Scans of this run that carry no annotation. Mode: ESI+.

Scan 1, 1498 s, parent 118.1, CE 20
118.1 : 1.00

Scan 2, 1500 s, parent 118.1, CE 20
118.1 : 1.00

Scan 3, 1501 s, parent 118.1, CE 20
118.1 : 1.00

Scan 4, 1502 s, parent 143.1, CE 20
83.0 : 1.00

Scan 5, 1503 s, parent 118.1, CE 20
118.1 : 1.00

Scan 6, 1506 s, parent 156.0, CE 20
99.0 : 1.00

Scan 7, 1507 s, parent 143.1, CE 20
83.0 : 1.00

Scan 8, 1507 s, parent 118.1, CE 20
118.1 : 1.00

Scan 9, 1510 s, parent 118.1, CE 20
72.1 : 0.46; 118.1 : 1.00

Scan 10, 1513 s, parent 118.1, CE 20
72.1 : 0.57; 118.1 : 1.00

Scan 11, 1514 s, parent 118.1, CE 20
72.1 : 0.47; 118.1 : 1.00

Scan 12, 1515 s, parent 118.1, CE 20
118.1 : 1.00

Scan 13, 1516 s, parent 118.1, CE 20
118.1 : 1.00

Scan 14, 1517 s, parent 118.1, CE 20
118.1 : 1.00

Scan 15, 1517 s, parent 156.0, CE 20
99.0 : 1.00

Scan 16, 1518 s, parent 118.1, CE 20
118.1 : 1.00

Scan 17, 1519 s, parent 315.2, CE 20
315.2 : 1.00

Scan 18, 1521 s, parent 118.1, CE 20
118.1 : 1.00

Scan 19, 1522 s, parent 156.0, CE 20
99.0 : 1.00

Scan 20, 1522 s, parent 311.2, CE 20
311.2 : 1.00

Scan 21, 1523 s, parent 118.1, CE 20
118.1 : 1.00

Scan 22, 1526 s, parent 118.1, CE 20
118.1 : 1.00

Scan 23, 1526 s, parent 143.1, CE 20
83.0 : 1.00

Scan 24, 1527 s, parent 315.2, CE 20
315.2 : 1.00

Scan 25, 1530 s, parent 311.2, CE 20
311.2 : 1.00

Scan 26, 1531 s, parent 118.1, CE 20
118.1 : 1.00

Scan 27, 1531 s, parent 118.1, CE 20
118.1 : 1.00

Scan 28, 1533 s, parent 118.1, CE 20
118.1 : 1.00

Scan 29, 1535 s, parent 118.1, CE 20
118.1 : 1.00

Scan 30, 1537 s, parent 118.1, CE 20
118.1 : 1.00

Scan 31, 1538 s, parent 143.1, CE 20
83.0 : 1.00

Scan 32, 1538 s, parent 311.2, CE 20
311.2 : 1.00

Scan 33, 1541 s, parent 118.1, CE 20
118.1 : 1.00

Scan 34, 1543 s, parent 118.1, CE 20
118.1 : 1.00

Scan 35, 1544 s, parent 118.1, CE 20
118.1 : 1.00

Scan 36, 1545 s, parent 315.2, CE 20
315.2 : 1.00

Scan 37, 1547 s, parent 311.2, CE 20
311.2 : 1.00

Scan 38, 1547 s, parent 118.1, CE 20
118.1 : 1.00

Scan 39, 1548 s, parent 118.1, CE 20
118.1 : 1.00

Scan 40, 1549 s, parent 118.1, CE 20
118.1 : 1.00

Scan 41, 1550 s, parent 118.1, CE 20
118.1 : 1.00

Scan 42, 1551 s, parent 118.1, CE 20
118.1 : 1.00

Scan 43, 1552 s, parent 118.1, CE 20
118.1 : 1.00

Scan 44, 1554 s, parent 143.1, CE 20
83.0 : 1.00

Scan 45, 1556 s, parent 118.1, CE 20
118.1 : 1.00

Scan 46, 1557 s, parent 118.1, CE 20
118.1 : 1.00

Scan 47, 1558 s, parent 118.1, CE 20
118.1 : 1.00

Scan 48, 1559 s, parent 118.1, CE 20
118.1 : 1.00

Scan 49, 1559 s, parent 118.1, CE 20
118.1 : 1.00

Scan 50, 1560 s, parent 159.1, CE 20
99.0 : 1.00

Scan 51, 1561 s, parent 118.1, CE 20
118.1 : 1.00

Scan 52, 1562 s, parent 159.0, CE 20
99.0 : 1.00

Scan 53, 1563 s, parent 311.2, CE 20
311.2 : 1.00

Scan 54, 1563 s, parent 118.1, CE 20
118.1 : 1.00

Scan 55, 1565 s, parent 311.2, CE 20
311.2 : 1.00

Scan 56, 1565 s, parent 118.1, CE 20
118.1 : 1.00

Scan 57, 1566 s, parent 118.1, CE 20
118.1 : 1.00

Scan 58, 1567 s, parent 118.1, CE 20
118.1 : 1.00

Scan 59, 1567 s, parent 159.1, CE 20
99.0 : 1.00

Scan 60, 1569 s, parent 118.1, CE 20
118.1 : 1.00

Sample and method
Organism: Homo sapiens
Acquired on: Bruker Impact II QqTOF
Run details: clinical group: decompensated NAFLD-related cirrhosis; material: serum; method: HILIC; SeQuant ZIC-pHILIC Column; Bruker Impact II QqTOF; chromatography: HILIC; SeQuant ZIC-pHILIC Column
Title: Cirrhosis-related metabolomics study
